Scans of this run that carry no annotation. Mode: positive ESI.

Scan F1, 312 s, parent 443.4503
| m/z (Th) | Int. |
| ----- | ----- |
| 177.054 | 100 |
| 133.053 | 68 |
| 236.102 | 55 |
| 421.235 | 53 |
| 399.199 | 53 |
| 192.057 | 47 |
| 214.077 | 45 |
| 415.195 | 44 |
| 432.697 | 41 |
| 427.153 | 36 |
| 239.104 | 36 |
| 383.122 | 34 |
| 280.104 | 33 |
| 302.140 | 33 |

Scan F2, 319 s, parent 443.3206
| m/z (Th) | Int. |
| ----- | ----- |
| 432.688 | 100 |
| 433.168 | 96 |
| 133.079 | 86 |
| 258.086 | 51 |
| 236.066 | 48 |
| 427.246 | 45 |
| 327.169 | 43 |
| 177.073 | 38 |
| 433.754 | 35 |
| 425.157 | 34 |
| 295.048 | 32 |
| 426.189 | 31 |
| 283.128 | 31 |
| 239.034 | 30 |

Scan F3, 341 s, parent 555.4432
| m/z (Th) | Int. |
| ----- | ----- |
| 511.179 | 100 |
| 536.198 | 47 |
| 531.336 | 45 |
| 467.276 | 41 |
| 539.012 | 39 |
| 493.168 | 39 |
| 536.979 | 38 |
| 519.114 | 30 |
| 523.108 | 26 |
| 491.235 | 26 |
| 524.998 | 26 |
| 423.230 | 25 |
| 334.324 | 22 |
| 535.251 | 22 |

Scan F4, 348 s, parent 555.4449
| m/z (Th) | Int. |
| ----- | ----- |
| 511.079 | 100 |
| 537.121 | 99 |
| 538.207 | 60 |
| 535.460 | 52 |
| 423.117 | 51 |
| 496.085 | 49 |
| 484.201 | 49 |
| 511.313 | 48 |
| 449.147 | 42 |
| 545.678 | 42 |
| 536.245 | 35 |
| 493.463 | 35 |
| 522.041 | 34 |
| 535.987 | 33 |

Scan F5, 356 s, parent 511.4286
| m/z (Th) | Int. |
| ----- | ----- |
| 492.100 | 100 |
| 492.966 | 97 |
| 467.238 | 90 |
| 474.087 | 86 |
| 495.229 | 72 |
| 381.971 | 66 |
| 466.856 | 59 |
| 494.061 | 57 |
| 471.987 | 50 |
| 419.017 | 48 |
| 312.116 | 46 |
| 493.141 | 43 |
| 363.022 | 41 |
| 486.586 | 40 |

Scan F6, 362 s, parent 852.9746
| m/z (Th) | Int. |
| ----- | ----- |
| 706.411 | 100 |
| 707.425 | 47 |
| 398.310 | 21 |
| 399.289 | 9 |
| 708.398 | 8 |
| 561.426 | 2 |
| 380.203 | 2 |
| 560.414 | 2 |
| 381.345 | 2 |
| 366.267 | 2 |
| 380.368 | 1 |
| 850.523 | 1 |
| 706.795 | 1 |

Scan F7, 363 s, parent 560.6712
| m/z (Th) | Int. |
| ----- | ----- |
| 398.335 | 100 |
| 380.302 | 20 |
| 381.256 | 16 |
| 399.337 | 15 |
| 367.281 | 6 |
| 253.164 | 4 |
| 366.217 | 4 |
| 440.349 | 3 |
| 400.196 | 3 |
| 196.022 | 3 |
| 441.500 | 2 |
| 505.085 | 2 |
| 479.084 | 2 |
| 264.115 | 2 |

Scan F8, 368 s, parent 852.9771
| m/z (Th) | Int. |
| ----- | ----- |
| 706.451 | 100 |
| 707.422 | 47 |
| 398.343 | 24 |
| 708.385 | 11 |
| 399.334 | 8 |
| 560.397 | 3 |
| 380.354 | 2 |
| 561.385 | 2 |
| 850.436 | 2 |
| 562.271 | 1 |
| 400.321 | 1 |
| 366.263 | 1 |

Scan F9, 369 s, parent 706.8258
| m/z (Th) | Int. |
| ----- | ----- |
| 560.311 | 100 |
| 398.300 | 48 |
| 561.322 | 37 |
| 380.340 | 10 |
| 399.377 | 8 |
| 562.319 | 7 |
| 560.683 | 3 |
| 400.338 | 2 |
| 366.236 | 2 |
| 381.277 | 2 |
| 690.442 | 1 |
| 367.304 | 1 |

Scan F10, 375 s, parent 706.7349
| m/z (Th) | Int. |
| ----- | ----- |
| 560.361 | 100 |
| 398.340 | 73 |
| 561.353 | 45 |
| 399.303 | 20 |
| 562.371 | 10 |
| 380.355 | 9 |
| 704.397 | 9 |
| 688.364 | 6 |
| 689.272 | 5 |
| 690.283 | 3 |
| 400.306 | 3 |
| 366.351 | 2 |
| 349.205 | 2 |
| 382.322 | 2 |

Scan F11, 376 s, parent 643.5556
| m/z (Th) | Int. |
| ----- | ----- |
| 488.125 | 100 |
| 364.068 | 44 |
| 625.144 | 33 |
| 365.066 | 20 |
| 600.308 | 18 |
| 599.289 | 17 |
| 557.209 | 14 |
| 489.119 | 14 |
| 460.058 | 13 |
| 491.119 | 12 |
| 538.203 | 11 |
| 537.253 | 11 |
| 624.266 | 11 |
| 467.290 | 11 |

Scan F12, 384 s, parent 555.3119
| m/z (Th) | Int. |
| ----- | ----- |
| 511.249 | 100 |
| 537.117 | 96 |
| 493.187 | 59 |
| 536.165 | 57 |
| 538.040 | 46 |
| 462.157 | 39 |
| 406.105 | 39 |
| 539.206 | 38 |
| 535.444 | 37 |
| 467.197 | 37 |
| 512.253 | 33 |
| 449.209 | 29 |
| 367.128 | 25 |
| 343.018 | 25 |

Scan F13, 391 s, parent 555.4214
| m/z (Th) | Int. |
| ----- | ----- |
| 511.267 | 100 |
| 537.206 | 44 |
| 536.257 | 42 |
| 449.148 | 37 |
| 538.217 | 33 |
| 493.190 | 23 |
| 529.199 | 21 |
| 532.298 | 21 |
| 534.071 | 19 |
| 553.178 | 18 |
| 366.212 | 17 |
| 517.202 | 17 |
| 521.095 | 15 |
| 512.057 | 15 |

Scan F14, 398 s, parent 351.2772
| m/z (Th) | Int. |
| ----- | ----- |
| 265.043 | 100 |
| 333.135 | 25 |
| 266.017 | 11 |
| 331.138 | 10 |
| 220.988 | 9 |
| 239.041 | 8 |
| 334.104 | 8 |
| 221.963 | 4 |
| 246.954 | 4 |
| 153.038 | 4 |
| 344.106 | 3 |
| 333.903 | 3 |
| 331.266 | 3 |
| 237.010 | 2 |

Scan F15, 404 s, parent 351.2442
| m/z (Th) | Int. |
| ----- | ----- |
| 265.026 | 100 |
| 331.141 | 50 |
| 333.151 | 33 |
| 332.132 | 26 |
| 247.042 | 25 |
| 239.057 | 16 |
| 266.126 | 13 |
| 263.061 | 9 |
| 237.019 | 9 |
| 221.033 | 9 |
| 330.140 | 7 |
| 289.161 | 6 |
| 334.173 | 6 |
| 308.101 | 5 |

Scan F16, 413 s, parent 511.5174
| m/z (Th) | Int. |
| ----- | ----- |
| 467.206 | 100 |
| 451.163 | 44 |
| 493.246 | 42 |
| 494.213 | 40 |
| 495.211 | 38 |
| 425.110 | 37 |
| 492.081 | 34 |
| 317.112 | 24 |
| 387.178 | 23 |
| 410.054 | 22 |
| 447.650 | 21 |
| 261.010 | 20 |
| 447.173 | 19 |
| 504.369 | 19 |

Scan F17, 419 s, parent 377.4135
| m/z (Th) | Int. |
| ----- | ----- |
| 265.051 | 100 |
| 247.022 | 66 |
| 333.082 | 56 |
| 334.085 | 11 |
| 248.111 | 9 |
| 266.012 | 5 |
| 250.929 | 2 |
| 351.032 | 2 |
| 221.066 | 2 |
| 315.163 | 2 |
| 265.741 | 2 |
| 267.210 | 2 |
| 120.147 | 1 |
| 361.143 | 1 |

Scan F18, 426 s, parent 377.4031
| m/z (Th) | Int. |
| ----- | ----- |
| 265.050 | 100 |
| 247.041 | 79 |
| 359.211 | 42 |
| 358.186 | 37 |
| 333.106 | 37 |
| 357.175 | 18 |
| 339.152 | 16 |
| 266.168 | 15 |
| 334.102 | 14 |
| 367.062 | 12 |
| 239.072 | 10 |
| 366.029 | 10 |
| 307.197 | 10 |
| 291.264 | 10 |

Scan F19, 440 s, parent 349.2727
| m/z (Th) | Int. |
| ----- | ----- |
| 331.179 | 100 |
| 237.025 | 95 |
| 329.161 | 43 |
| 263.025 | 23 |
| 243.085 | 21 |
| 332.172 | 17 |
| 238.028 | 16 |
| 188.995 | 15 |
| 291.126 | 15 |
| 143.041 | 14 |
| 225.075 | 14 |
| 172.987 | 14 |
| 244.101 | 13 |
| 227.098 | 12 |

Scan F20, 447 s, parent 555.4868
| m/z (Th) | Int. |
| ----- | ----- |
| 511.251 | 100 |
| 538.092 | 45 |
| 535.301 | 40 |
| 536.131 | 37 |
| 424.002 | 34 |
| 537.164 | 30 |
| 539.286 | 29 |
| 467.156 | 29 |
| 512.225 | 29 |
| 493.314 | 28 |
| 437.147 | 28 |
| 379.127 | 25 |
| 494.255 | 25 |
| 293.960 | 23 |

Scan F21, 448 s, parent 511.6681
| m/z (Th) | Int. |
| ----- | ----- |
| 298.990 | 100 |
| 369.192 | 99 |
| 387.187 | 75 |
| 495.250 | 27 |
| 467.211 | 24 |
| 493.280 | 20 |
| 206.969 | 12 |
| 494.220 | 11 |
| 441.116 | 11 |
| 475.269 | 11 |
| 453.101 | 10 |
| 267.147 | 9 |
| 492.110 | 8 |
| 466.068 | 8 |

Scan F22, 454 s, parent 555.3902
| m/z (Th) | Int. |
| ----- | ----- |
| 511.209 | 100 |
| 538.145 | 38 |
| 537.193 | 37 |
| 493.026 | 23 |
| 536.020 | 22 |
| 449.250 | 22 |
| 493.321 | 22 |
| 539.135 | 22 |
| 423.141 | 21 |
| 305.076 | 20 |
| 452.902 | 20 |
| 491.161 | 19 |
| 535.102 | 15 |
| 438.163 | 15 |

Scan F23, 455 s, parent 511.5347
| m/z (Th) | Int. |
| ----- | ----- |
| 467.237 | 100 |
| 369.127 | 92 |
| 295.174 | 89 |
| 495.158 | 72 |
| 387.170 | 39 |
| 376.383 | 35 |
| 468.163 | 35 |
| 493.157 | 34 |
| 494.127 | 32 |
| 371.097 | 29 |
| 241.048 | 29 |
| 469.203 | 27 |
| 432.025 | 24 |
| 439.238 | 24 |

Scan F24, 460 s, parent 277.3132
| m/z (Th) | Int. |
| ----- | ----- |
| 135.106 | 100 |
| 259.166 | 63 |
| 149.073 | 62 |
| 121.121 | 50 |
| 187.140 | 43 |
| 257.124 | 41 |
| 133.007 | 38 |
| 241.189 | 36 |
| 109.111 | 31 |
| 163.024 | 29 |
| 147.112 | 28 |
| 107.105 | 28 |
| 239.099 | 28 |
| 185.082 | 28 |

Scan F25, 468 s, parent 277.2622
| m/z (Th) | Int. |
| ----- | ----- |
| 159.115 | 100 |
| 239.137 | 77 |
| 257.116 | 68 |
| 147.159 | 32 |
| 149.098 | 21 |
| 173.117 | 19 |
| 161.079 | 17 |
| 160.074 | 16 |
| 135.106 | 15 |
| 259.197 | 14 |
| 229.121 | 13 |
| 119.094 | 13 |
| 219.111 | 13 |
| 163.144 | 12 |

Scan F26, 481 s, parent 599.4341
| m/z (Th) | Int. |
| ----- | ----- |
| 555.292 | 100 |
| 510.269 | 74 |
| 511.167 | 56 |
| 509.245 | 40 |
| 581.246 | 39 |
| 597.250 | 37 |
| 556.205 | 26 |
| 539.397 | 24 |
| 354.107 | 24 |
| 405.114 | 22 |
| 535.262 | 21 |
| 507.845 | 19 |
| 512.322 | 18 |
| 535.619 | 18 |

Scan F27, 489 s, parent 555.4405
| m/z (Th) | Int. |
| ----- | ----- |
| 511.219 | 100 |
| 539.248 | 36 |
| 537.173 | 35 |
| 512.206 | 32 |
| 493.257 | 31 |
| 449.232 | 29 |
| 536.206 | 28 |
| 508.036 | 24 |
| 483.066 | 22 |
| 515.056 | 22 |
| 372.168 | 21 |
| 535.213 | 21 |
| 452.132 | 21 |
| 469.200 | 20 |

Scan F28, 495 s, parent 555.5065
| m/z (Th) | Int. |
| ----- | ----- |
| 536.221 | 100 |
| 511.181 | 86 |
| 537.236 | 64 |
| 493.154 | 49 |
| 538.238 | 39 |
| 509.119 | 38 |
| 539.120 | 35 |
| 467.266 | 35 |
| 449.178 | 34 |
| 521.157 | 33 |
| 468.194 | 30 |
| 491.130 | 26 |
| 466.003 | 24 |
| 453.993 | 24 |

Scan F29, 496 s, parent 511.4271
| m/z (Th) | Int. |
| ----- | ----- |
| 493.264 | 100 |
| 494.134 | 72 |
| 491.201 | 60 |
| 467.222 | 60 |
| 492.268 | 53 |
| 475.248 | 50 |
| 452.243 | 41 |
| 495.228 | 35 |
| 491.898 | 35 |
| 361.176 | 30 |
| 455.258 | 30 |
| 466.237 | 28 |
| 449.131 | 26 |
| 465.212 | 23 |

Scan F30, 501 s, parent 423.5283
| m/z (Th) | Int. |
| ----- | ----- |
| 369.099 | 100 |
| 351.126 | 67 |
| 295.114 | 65 |
| 405.253 | 63 |
| 293.150 | 48 |
| 309.128 | 46 |
| 222.978 | 39 |
| 361.244 | 37 |
| 407.214 | 31 |
| 279.055 | 28 |
| 167.084 | 27 |
| 407.388 | 27 |
| 277.045 | 25 |
| 337.113 | 24 |

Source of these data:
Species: Fungi
Instrument: amaZon X
Preparation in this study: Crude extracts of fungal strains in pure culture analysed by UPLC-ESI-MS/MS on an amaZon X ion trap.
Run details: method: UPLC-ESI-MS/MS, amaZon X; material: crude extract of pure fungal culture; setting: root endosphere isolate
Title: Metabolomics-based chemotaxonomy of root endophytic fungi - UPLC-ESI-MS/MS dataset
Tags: Endophytes, Fungi
MassIVE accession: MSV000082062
